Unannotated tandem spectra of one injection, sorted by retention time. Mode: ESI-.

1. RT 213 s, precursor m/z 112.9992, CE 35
mz,intensity
68.9954,999

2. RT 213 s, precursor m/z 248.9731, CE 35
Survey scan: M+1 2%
mz,intensity
59.0135,10
61.9880,23
73.0294,10
79.9571,9
92.0583,23
95.8825,8
111.0822,7
135.0307,11
169.1675,8
248.9729,999

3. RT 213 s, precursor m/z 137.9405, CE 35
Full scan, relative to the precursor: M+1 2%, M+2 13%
mz,intensity
108.0214,48
111.9372,999
137.9402,273

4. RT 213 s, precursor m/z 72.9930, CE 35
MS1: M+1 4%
mz,intensity
50.1360,183
51.3174,196
52.1552,239
63.2041,187
64.1910,235
64.7862,285
72.9928,999

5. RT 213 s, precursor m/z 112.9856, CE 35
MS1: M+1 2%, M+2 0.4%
mz,intensity
68.9954,999
112.9853,33

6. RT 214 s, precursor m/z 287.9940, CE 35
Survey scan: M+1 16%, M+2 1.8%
mz,intensity
59.0135,999
60.0169,128
143.9517,27
144.9518,37
203.9725,30
204.9736,85
228.9738,72

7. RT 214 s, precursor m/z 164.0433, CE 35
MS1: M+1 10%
mz,intensity
92.0584,999
117.0203,36
134.0230,49

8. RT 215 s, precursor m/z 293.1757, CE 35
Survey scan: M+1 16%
mz,intensity
59.0135,33
61.9880,24
71.0135,47
96.9597,41
136.0889,68
177.0915,45
192.1151,91
193.1593,113
205.1224,56
214.9135,48
220.1461,527
221.1539,999
232.9240,65
232.9834,24
236.1048,659
249.1850,37
274.8800,46
293.1759,119

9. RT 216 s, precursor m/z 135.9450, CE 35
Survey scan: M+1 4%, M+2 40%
mz,intensity
109.9416,999
135.9445,283

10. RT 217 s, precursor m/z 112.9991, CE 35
mz,intensity
68.9954,999

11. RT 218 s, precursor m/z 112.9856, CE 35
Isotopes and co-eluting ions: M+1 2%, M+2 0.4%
mz,intensity
68.9955,999
112.9853,32

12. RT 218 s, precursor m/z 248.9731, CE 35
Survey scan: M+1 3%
mz,intensity
54.0565,6
59.0135,18
61.9880,27
79.9572,11
92.0584,17
94.9180,8
107.9212,7
133.0636,7
135.0314,16
145.1297,8
248.9729,999

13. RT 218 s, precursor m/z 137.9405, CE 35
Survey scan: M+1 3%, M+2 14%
mz,intensity
108.0215,48
111.9372,999
137.9402,288

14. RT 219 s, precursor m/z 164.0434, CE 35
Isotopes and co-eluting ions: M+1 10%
mz,intensity
92.0584,999
117.0204,27
134.0231,47

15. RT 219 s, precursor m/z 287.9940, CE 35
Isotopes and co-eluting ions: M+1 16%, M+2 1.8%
mz,intensity
59.0135,999
60.0168,116
143.9516,26
144.9518,43
203.9725,31
204.9731,97
228.9738,74

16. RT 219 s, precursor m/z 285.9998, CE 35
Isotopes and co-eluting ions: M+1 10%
mz,intensity
59.0135,999
141.9572,71
159.9674,30
183.9675,22
201.9783,118
225.9784,68

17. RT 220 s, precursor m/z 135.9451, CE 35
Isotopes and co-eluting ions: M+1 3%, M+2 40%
mz,intensity
109.9417,999
135.9447,279

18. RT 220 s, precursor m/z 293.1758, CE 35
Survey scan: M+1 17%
mz,intensity
59.0136,43
61.9881,36
71.0136,54
96.9598,47
136.0892,54
177.0918,42
192.1153,100
193.1596,146
205.1229,38
214.9138,38
220.1463,530
221.1542,999
232.9241,56
236.1051,651
249.1854,53
274.8805,64
293.1760,112

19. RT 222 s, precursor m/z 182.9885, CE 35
mz,intensity
57.0343,21
59.0136,27
61.9881,220
68.9955,999
81.9422,21
109.0167,26
112.0399,23
112.9853,781
123.0082,23

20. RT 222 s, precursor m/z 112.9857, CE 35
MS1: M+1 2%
mz,intensity
68.9954,999
112.9852,32

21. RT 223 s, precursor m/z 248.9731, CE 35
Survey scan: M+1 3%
mz,intensity
61.9881,23
92.0584,16
102.0689,8
112.9855,8
135.0310,9
169.2018,9
205.1596,9
248.9728,999

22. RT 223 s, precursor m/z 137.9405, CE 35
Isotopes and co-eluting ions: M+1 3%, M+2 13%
mz,intensity
108.0212,55
111.9370,999
137.9400,251

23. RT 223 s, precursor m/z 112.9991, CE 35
mz,intensity
68.9954,999

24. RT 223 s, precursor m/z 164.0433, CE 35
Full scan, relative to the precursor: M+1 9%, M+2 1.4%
mz,intensity
92.0583,999
117.0204,22
134.0229,56

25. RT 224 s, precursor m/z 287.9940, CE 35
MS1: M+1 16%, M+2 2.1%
mz,intensity
59.0135,999
60.0169,122
143.9518,22
144.9519,43
203.9726,32
204.9734,88
228.9738,64

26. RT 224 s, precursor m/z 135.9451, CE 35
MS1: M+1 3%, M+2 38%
mz,intensity
109.9417,999
135.9447,276

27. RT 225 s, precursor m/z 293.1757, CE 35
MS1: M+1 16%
mz,intensity
59.0135,36
61.9880,34
71.0135,33
96.9597,51
136.0889,63
177.0914,47
192.1149,110
193.1591,144
205.1224,61
214.9131,45
220.1460,545
221.1538,999
232.9240,53
236.1047,633
249.1853,40
274.8801,43
293.1756,104

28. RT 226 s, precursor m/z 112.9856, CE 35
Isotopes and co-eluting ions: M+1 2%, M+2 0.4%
mz,intensity
68.9954,999
112.9852,29

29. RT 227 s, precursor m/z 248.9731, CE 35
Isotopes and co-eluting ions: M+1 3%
mz,intensity
59.0135,8
61.9880,24
73.0996,9
74.8985,8
79.9570,15
92.0584,17
248.9729,999

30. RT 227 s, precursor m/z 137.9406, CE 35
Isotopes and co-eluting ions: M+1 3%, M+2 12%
mz,intensity
108.0215,63
111.9372,999
137.9402,286

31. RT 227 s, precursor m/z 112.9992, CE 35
mz,intensity
68.9954,999

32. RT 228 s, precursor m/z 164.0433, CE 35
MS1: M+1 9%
mz,intensity
59.0136,21
92.0585,999
104.0206,23
117.0204,27
134.0231,62

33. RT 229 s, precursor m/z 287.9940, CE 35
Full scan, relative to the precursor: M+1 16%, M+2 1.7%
mz,intensity
59.0135,999
60.0169,129
143.9517,33
144.9519,32
203.9725,27
204.9735,79
228.9740,72

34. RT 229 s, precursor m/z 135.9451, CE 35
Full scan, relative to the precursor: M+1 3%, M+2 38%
mz,intensity
109.9416,999
135.9445,277

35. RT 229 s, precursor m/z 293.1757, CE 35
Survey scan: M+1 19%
mz,intensity
59.0135,49
61.9880,37
71.0136,55
96.9597,54
136.0889,59
177.0916,48
192.1151,125
193.1593,129
205.1229,37
214.9135,30
220.1462,530
221.1540,999
230.9854,25
232.9240,31
236.1049,697
249.1853,56
274.8800,32
293.1760,95

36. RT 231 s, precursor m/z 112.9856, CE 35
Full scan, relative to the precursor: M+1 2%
mz,intensity
68.9954,999
112.9852,30

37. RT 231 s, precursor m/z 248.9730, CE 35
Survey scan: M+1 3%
mz,intensity
59.0135,18
59.9500,8
61.9882,18
79.9572,17
92.0583,10
97.9566,8
103.9535,9
121.9794,10
137.8568,8
178.9823,13
188.8152,9
205.1596,10
248.9729,999

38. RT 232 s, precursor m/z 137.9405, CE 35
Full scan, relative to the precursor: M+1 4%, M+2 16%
mz,intensity
108.0214,56
111.9371,999
137.9401,274

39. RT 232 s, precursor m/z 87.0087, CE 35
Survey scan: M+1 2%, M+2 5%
mz,intensity
84.9993,130
87.0084,999

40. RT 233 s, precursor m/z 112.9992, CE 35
mz,intensity
68.9954,999

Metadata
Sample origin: Homo sapiens
Mass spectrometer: Thermo Orbitrap Fusion Lumos Tribrid
Study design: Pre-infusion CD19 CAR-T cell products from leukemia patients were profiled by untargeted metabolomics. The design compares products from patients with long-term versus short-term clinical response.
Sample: material: pre-infusion CD19 CAR-T cells; clinical group: leukemia; method: HILIC negative mode; sample source: CAR-T cells; outcome: Long term responders
Study: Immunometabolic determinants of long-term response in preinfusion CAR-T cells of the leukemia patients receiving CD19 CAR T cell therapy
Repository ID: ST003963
